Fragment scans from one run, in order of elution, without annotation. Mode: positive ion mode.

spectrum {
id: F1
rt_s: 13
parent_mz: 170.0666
  (68.9834 34%)
  (84.9603 100%)
  (86.9929 43%)
  (88.9521 15%)
  (96.9885 13%)
  (105.0032 46%)
  (110.0102 26%)
  (117.0395 12%)
  (128.0195 25%)
  (134.0610 30%)
}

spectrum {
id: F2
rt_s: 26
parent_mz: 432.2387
  (170.0490 19%)
  (188.0571 19%)
  (189.0427 10%)
  (206.0696 42%)
  (219.0767 10%)
  (224.0801 23%)
  (301.1443 40%)
  (319.1546 100%)
  (320.1550 20%)
  (337.1635 60%)
}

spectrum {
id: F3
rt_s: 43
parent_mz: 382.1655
  (84.9601 6%)
  (138.0227 4%)
  (156.0340 14%)
  (174.0436 10%)
  (184.0285 89%)
  (202.0389 100%)
  (220.0502 43%)
  (255.0988 4%)
  (283.0944 20%)
  (301.1045 3%)
}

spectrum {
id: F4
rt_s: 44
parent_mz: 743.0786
  (122.0573 16%)
  (643.9409 4%)
  (644.0098 100%)
  (645.0119 18%)
}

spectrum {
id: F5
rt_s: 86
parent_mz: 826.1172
  (188.0712 47%)
  (189.0744 5%)
  (205.0967 14%)
  (622.0284 100%)
  (623.0315 15%)
}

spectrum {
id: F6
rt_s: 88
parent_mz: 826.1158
  (146.0592 4%)
  (188.0699 38%)
  (205.0980 14%)
  (249.0628 4%)
  (622.0276 100%)
  (623.0276 16%)
}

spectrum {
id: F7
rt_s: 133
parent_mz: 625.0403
  (477.9917 4%)
  (540.0067 12%)
  (558.0186 3%)
  (622.0287 100%)
  (623.0319 19%)
}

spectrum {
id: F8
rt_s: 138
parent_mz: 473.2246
  (116.0718 17%)
  (187.1078 5%)
  (195.0773 42%)
  (214.1179 6%)
  (223.0726 100%)
  (224.0741 12%)
  (232.1385 5%)
  (241.0782 5%)
  (294.1426 10%)
  (322.1479 5%)
}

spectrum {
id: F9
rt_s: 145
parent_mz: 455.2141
  (116.0711 15%)
  (179.0815 3%)
  (195.0768 66%)
  (196.0823 6%)
  (223.0715 100%)
  (224.0739 14%)
  (232.1457 4%)
  (294.1449 8%)
  (322.1413 6%)
}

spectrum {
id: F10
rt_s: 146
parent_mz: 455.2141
  (116.0708 15%)
  (161.0720 3%)
  (166.0517 4%)
  (195.0773 68%)
  (196.0805 10%)
  (223.0712 100%)
  (224.0743 14%)
  (260.1399 5%)
  (294.1449 7%)
  (322.1424 5%)
}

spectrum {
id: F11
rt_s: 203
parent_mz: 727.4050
  (172.1136 7%)
  (213.0891 9%)
  (326.1724 14%)
  (454.2667 11%)
  (482.2646 14%)
  (571.3070 100%)
  (572.3148 28%)
  (610.3741 8%)
  (638.3529 8%)
  (727.3948 9%)
}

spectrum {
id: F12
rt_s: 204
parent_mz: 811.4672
  (212.1019 14%)
  (283.1779 17%)
  (311.1715 20%)
  (382.2092 14%)
  (528.2782 100%)
  (529.2813 38%)
  (594.3599 10%)
  (627.3528 6%)
  (665.3969 8%)
  (811.4689 17%)
}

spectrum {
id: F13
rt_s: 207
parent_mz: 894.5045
  (229.1555 32%)
  (257.1250 19%)
  (285.1571 14%)
  (413.2115 15%)
  (482.2973 64%)
  (483.3007 12%)
  (649.3311 12%)
  (666.3568 100%)
  (667.3592 33%)
  (894.5050 34%)
}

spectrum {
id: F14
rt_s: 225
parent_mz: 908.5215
  (229.1549 23%)
  (383.2306 100%)
  (384.2341 14%)
  (427.2316 13%)
  (482.2874 9%)
  (498.3034 15%)
  (508.2891 17%)
  (526.2977 26%)
  (527.3060 8%)
  (908.5222 33%)
}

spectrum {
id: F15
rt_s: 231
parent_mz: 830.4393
  (263.1393 18%)
  (270.1429 17%)
  (320.1606 20%)
  (327.1679 17%)
  (398.2023 19%)
  (511.2843 27%)
  (568.3107 19%)
  (589.2976 100%)
  (590.3030 32%)
  (830.4416 48%)
}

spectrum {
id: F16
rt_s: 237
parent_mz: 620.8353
  (331.9553 11%)
  (393.9705 19%)
  (413.9786 11%)
  (415.9725 13%)
  (455.9877 17%)
  (475.9924 19%)
  (477.9913 38%)
  (540.0071 100%)
  (541.0110 11%)
  (558.0175 35%)
}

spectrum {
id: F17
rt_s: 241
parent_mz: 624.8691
  (393.9694 3%)
  (477.9898 5%)
  (540.0067 11%)
  (558.0185 3%)
  (622.0291 100%)
  (623.0313 16%)
}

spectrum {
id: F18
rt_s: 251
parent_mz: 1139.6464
  (217.1187 22%)
  (410.2334 10%)
  (470.2623 18%)
  (523.3187 13%)
  (642.3960 16%)
  (670.3920 56%)
  (671.3988 18%)
  (923.5349 34%)
  (924.5401 21%)
  (1139.6422 100%)
}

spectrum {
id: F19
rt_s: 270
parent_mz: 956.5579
  (155.0818 7%)
  (229.1528 26%)
  (268.1669 8%)
  (286.1805 18%)
  (337.1039 12%)
  (383.2287 100%)
  (384.2342 15%)
  (424.2551 9%)
  (623.3569 12%)
  (906.5279 10%)
}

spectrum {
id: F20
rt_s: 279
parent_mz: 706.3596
  (458.2079 100%)
  (459.2144 34%)
  (460.2143 11%)
  (582.2896 7%)
  (583.2856 5%)
  (644.0066 14%)
  (645.0095 5%)
  (706.3624 48%)
}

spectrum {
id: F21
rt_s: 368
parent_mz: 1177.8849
  (339.2685 5%)
  (355.2633 5%)
  (357.2794 100%)
  (358.2829 28%)
  (373.2743 8%)
  (375.2896 16%)
  (376.2924 5%)
  (783.5767 4%)
  (785.5913 8%)
  (786.5961 5%)
}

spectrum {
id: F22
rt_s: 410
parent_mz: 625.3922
  (393.9723 3%)
  (477.9896 5%)
  (540.0061 12%)
  (558.0162 5%)
  (622.0296 100%)
  (623.0310 28%)
  (625.3920 13%)
}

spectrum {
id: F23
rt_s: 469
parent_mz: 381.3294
  (111.0384 16%)
  (127.0340 5%)
  (129.0476 24%)
  (145.0429 16%)
  (347.2916 5%)
  (363.3161 9%)
  (364.3213 7%)
  (366.2987 6%)
  (372.3288 5%)
  (381.3301 100%)
}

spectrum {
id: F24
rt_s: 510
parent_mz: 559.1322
  (207.0312 2%)
  (223.0647 3%)
  (225.0632 6%)
  (227.0402 3%)
  (281.0545 3%)
  (287.0068 4%)
  (301.0639 4%)
  (356.0694 4%)
  (357.0692 6%)
  (559.1321 100%)
}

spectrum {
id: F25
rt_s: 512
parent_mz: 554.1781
  (223.0638 79%)
  (225.0430 40%)
  (281.0514 39%)
  (285.0104 57%)
  (299.0639 51%)
  (311.2943 33%)
  (355.0701 97%)
  (356.0697 27%)
  (550.6295 52%)
  (551.6316 100%)
}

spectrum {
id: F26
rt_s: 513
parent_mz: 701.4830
  (284.8176 2%)
  (391.3121 2%)
  (559.1304 2%)
  (701.4815 100%)
}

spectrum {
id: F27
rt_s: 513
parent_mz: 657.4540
  (519.2820 2%)
  (657.4553 100%)
}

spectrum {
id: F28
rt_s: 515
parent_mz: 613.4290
  (184.8902 2%)
  (255.2316 2%)
  (283.2669 8%)
  (284.2716 3%)
  (311.2975 2%)
  (613.4274 100%)
}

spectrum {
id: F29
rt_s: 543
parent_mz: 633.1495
  (223.0663 4%)
  (225.0453 4%)
  (283.2672 3%)
  (299.0651 3%)
  (355.0733 5%)
  (356.0661 4%)
  (357.0685 11%)
  (358.0725 3%)
  (373.1012 3%)
  (633.1490 100%)
}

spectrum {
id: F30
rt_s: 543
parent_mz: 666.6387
  (309.2747 8%)
  (311.2966 100%)
  (312.2972 26%)
  (313.3012 5%)
  (664.4333 32%)
  (664.6232 12%)
  (664.9410 15%)
  (666.6423 34%)
}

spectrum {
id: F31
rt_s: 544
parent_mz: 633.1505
  (223.0630 7%)
  (224.0643 3%)
  (285.0107 5%)
  (287.0100 3%)
  (299.0651 3%)
  (301.0591 3%)
  (355.0706 7%)
  (356.0696 6%)
  (357.0698 10%)
  (633.1506 100%)
}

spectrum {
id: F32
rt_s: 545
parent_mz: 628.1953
  (223.0637 51%)
  (225.0436 26%)
  (267.0003 22%)
  (285.0092 37%)
  (299.0623 42%)
  (355.0696 100%)
  (356.0693 37%)
  (357.0673 17%)
  (359.0291 22%)
  (371.1006 23%)
}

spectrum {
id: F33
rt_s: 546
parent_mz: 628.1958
  (223.0626 67%)
  (224.0631 22%)
  (225.0454 22%)
  (266.9966 31%)
  (281.0499 30%)
  (285.0116 45%)
  (299.0627 46%)
  (341.0193 20%)
  (355.0692 100%)
  (356.0703 36%)
}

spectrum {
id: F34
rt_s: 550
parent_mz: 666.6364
  (283.2591 4%)
  (309.2794 12%)
  (310.2820 5%)
  (311.2952 100%)
  (312.3010 23%)
  (664.6147 8%)
  (666.6423 14%)
}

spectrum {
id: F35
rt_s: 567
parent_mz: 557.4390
  (184.8868 5%)
  (281.2601 4%)
  (282.2823 6%)
  (284.8151 7%)
  (311.2923 7%)
  (536.5193 4%)
  (555.4129 5%)
  (557.4401 100%)
}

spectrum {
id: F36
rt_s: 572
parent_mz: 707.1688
  (223.0642 4%)
  (225.0598 4%)
  (282.0534 2%)
  (301.0613 3%)
  (355.0691 7%)
  (356.0703 5%)
  (357.0656 9%)
  (359.0234 2%)
  (431.0883 3%)
  (707.1693 100%)
}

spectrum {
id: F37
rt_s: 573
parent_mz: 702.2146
  (223.0642 41%)
  (285.0107 24%)
  (299.0627 36%)
  (341.0167 26%)
  (355.0706 100%)
  (356.0732 33%)
  (357.0666 25%)
  (359.0266 36%)
  (371.1011 30%)
  (429.0876 23%)
}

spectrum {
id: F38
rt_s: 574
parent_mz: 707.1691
  (223.0643 2%)
  (225.0615 3%)
  (285.0114 2%)
  (299.0635 3%)
  (355.0710 5%)
  (356.0709 4%)
  (357.0683 7%)
  (361.0305 3%)
  (431.0858 2%)
  (707.1691 100%)
}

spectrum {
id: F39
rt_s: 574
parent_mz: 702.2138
  (223.0654 41%)
  (281.0518 24%)
  (285.0092 21%)
  (299.0625 32%)
  (341.0191 24%)
  (355.0697 100%)
  (356.0720 32%)
  (359.0291 34%)
  (371.1018 22%)
  (429.0897 23%)
}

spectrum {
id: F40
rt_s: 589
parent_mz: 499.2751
  (80.9479 4%)
  (98.9179 5%)
  (284.8103 6%)
  (497.3863 5%)
  (499.2758 100%)
}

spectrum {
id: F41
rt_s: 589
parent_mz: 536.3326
  (253.0414 38%)
  (254.0434 8%)
  (281.2943 13%)
  (282.2794 100%)
  (283.2821 22%)
  (299.3037 15%)
  (309.1063 67%)
  (365.1682 60%)
  (366.1693 12%)
  (499.2735 17%)
}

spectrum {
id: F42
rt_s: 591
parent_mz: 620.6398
  (331.9550 9%)
  (393.9716 13%)
  (413.9778 11%)
  (415.9717 15%)
  (455.9894 18%)
  (475.9951 17%)
  (477.9907 35%)
  (540.0062 100%)
  (541.0068 13%)
  (558.0164 29%)
}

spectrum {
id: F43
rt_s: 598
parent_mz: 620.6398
  (331.9538 11%)
  (393.9709 20%)
  (413.9796 12%)
  (415.9730 14%)
  (455.9865 15%)
  (475.9947 25%)
  (477.9900 47%)
  (540.0065 100%)
  (541.0098 12%)
  (558.0173 32%)
}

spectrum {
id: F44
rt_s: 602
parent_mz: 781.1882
  (223.0647 6%)
  (299.0621 4%)
  (300.0618 4%)
  (301.0600 5%)
  (355.0696 13%)
  (356.0719 11%)
  (357.0680 13%)
  (359.0293 5%)
  (371.1008 4%)
  (781.1872 100%)
}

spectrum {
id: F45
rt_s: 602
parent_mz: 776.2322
  (223.0641 32%)
  (285.0102 14%)
  (299.0627 34%)
  (341.0178 16%)
  (355.0707 100%)
  (356.0714 31%)
  (357.0688 16%)
  (359.0290 35%)
  (371.1020 27%)
  (429.0912 21%)
}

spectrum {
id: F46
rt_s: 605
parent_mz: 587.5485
  (585.4661 1%)
  (587.5493 100%)
}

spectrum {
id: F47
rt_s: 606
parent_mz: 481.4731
  (198.1870 33%)
  (216.2148 6%)
  (225.2357 15%)
  (226.2171 79%)
  (243.2417 15%)
  (281.2963 13%)
  (282.2806 100%)
  (283.2810 11%)
  (299.2976 9%)
  (310.3136 25%)
}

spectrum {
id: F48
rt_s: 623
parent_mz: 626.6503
  (190.9041 8%)
  (393.9695 8%)
  (476.9994 7%)
  (541.0068 19%)
  (542.0126 10%)
  (559.0212 10%)
  (622.0276 8%)
  (623.0311 100%)
  (624.0336 90%)
  (625.0455 10%)
}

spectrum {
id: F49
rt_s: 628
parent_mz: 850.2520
  (223.0634 27%)
  (281.0544 15%)
  (299.0633 27%)
  (341.0180 14%)
  (355.0695 100%)
  (356.0716 42%)
  (357.0689 24%)
  (359.0278 29%)
  (371.1008 39%)
  (429.0893 27%)
}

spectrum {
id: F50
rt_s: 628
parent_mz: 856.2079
  (223.0647 11%)
  (299.0644 12%)
  (355.0712 20%)
  (356.0717 22%)
  (357.0679 27%)
  (358.0704 15%)
  (359.0270 10%)
  (371.1028 10%)
  (373.0969 15%)
  (856.2068 100%)
}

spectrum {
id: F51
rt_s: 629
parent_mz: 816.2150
  (149.0455 21%)
  (167.0563 19%)
  (221.0840 19%)
  (239.0957 42%)
  (281.0516 24%)
  (285.0104 19%)
  (299.0619 58%)
  (355.0703 100%)
  (356.0691 33%)
  (357.0681 18%)
}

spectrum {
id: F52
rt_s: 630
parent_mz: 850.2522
  (223.0640 17%)
  (281.0538 17%)
  (299.0641 30%)
  (341.0179 13%)
  (355.0711 100%)
  (356.0705 34%)
  (357.0724 16%)
  (359.0295 22%)
  (371.1022 29%)
  (429.0887 23%)
}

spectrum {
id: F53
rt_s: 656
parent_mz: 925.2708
  (299.0622 33%)
  (341.0185 17%)
  (355.0704 100%)
  (356.0712 27%)
  (357.0694 24%)
  (359.0287 34%)
  (371.1011 48%)
  (372.1003 18%)
  (429.0880 41%)
  (922.0086 25%)
}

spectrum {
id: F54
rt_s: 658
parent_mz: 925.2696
  (299.0629 29%)
  (341.0177 19%)
  (355.0710 100%)
  (356.0699 35%)
  (357.0684 21%)
  (359.0301 34%)
  (371.1007 45%)
  (429.0898 33%)
  (430.0927 20%)
  (922.0117 21%)
}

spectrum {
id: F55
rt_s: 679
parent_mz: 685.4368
  (685.4364 100%)
  (685.5418 1%)
}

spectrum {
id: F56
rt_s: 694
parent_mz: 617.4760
  (393.9743 4%)
  (413.9803 4%)
  (415.9712 3%)
  (476.0057 3%)
  (477.9890 6%)
  (540.0099 14%)
  (559.5182 100%)
  (560.5214 44%)
  (561.5212 8%)
  (615.5789 6%)
}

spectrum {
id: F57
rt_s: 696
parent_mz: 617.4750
  (477.9910 6%)
  (540.0064 13%)
  (559.5185 100%)
  (560.5211 41%)
  (561.5223 6%)
  (615.5858 9%)
}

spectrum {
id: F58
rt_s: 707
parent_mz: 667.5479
  (64.9810 7%)
  (80.9509 5%)
  (90.9775 6%)
  (132.9877 8%)
  (158.9650 8%)
  (226.9565 8%)
  (311.2963 47%)
  (312.2979 20%)
  (665.4558 7%)
  (667.5481 100%)
}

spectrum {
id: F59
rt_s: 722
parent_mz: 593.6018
  (90.9771 5%)
  (184.8917 5%)
  (309.3293 25%)
  (310.3121 100%)
  (311.3138 21%)
  (312.3191 5%)
  (327.3384 20%)
  (590.4333 5%)
  (591.4232 6%)
  (593.6038 5%)
}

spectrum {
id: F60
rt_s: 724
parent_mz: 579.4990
  (80.9507 4%)
  (90.9756 6%)
  (208.8913 4%)
  (216.9214 8%)
  (576.4290 6%)
  (577.3843 4%)
  (579.4960 100%)
}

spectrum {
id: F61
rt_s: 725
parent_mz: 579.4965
  (90.9772 7%)
  (158.9636 7%)
  (216.9207 11%)
  (218.9218 16%)
  (226.9453 7%)
  (255.2348 7%)
  (579.4991 100%)
}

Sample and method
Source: Acinonyx jubatus
Mass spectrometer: maXis
Sample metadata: health: healthy; time: day 3 of diet change; material: feces
Project: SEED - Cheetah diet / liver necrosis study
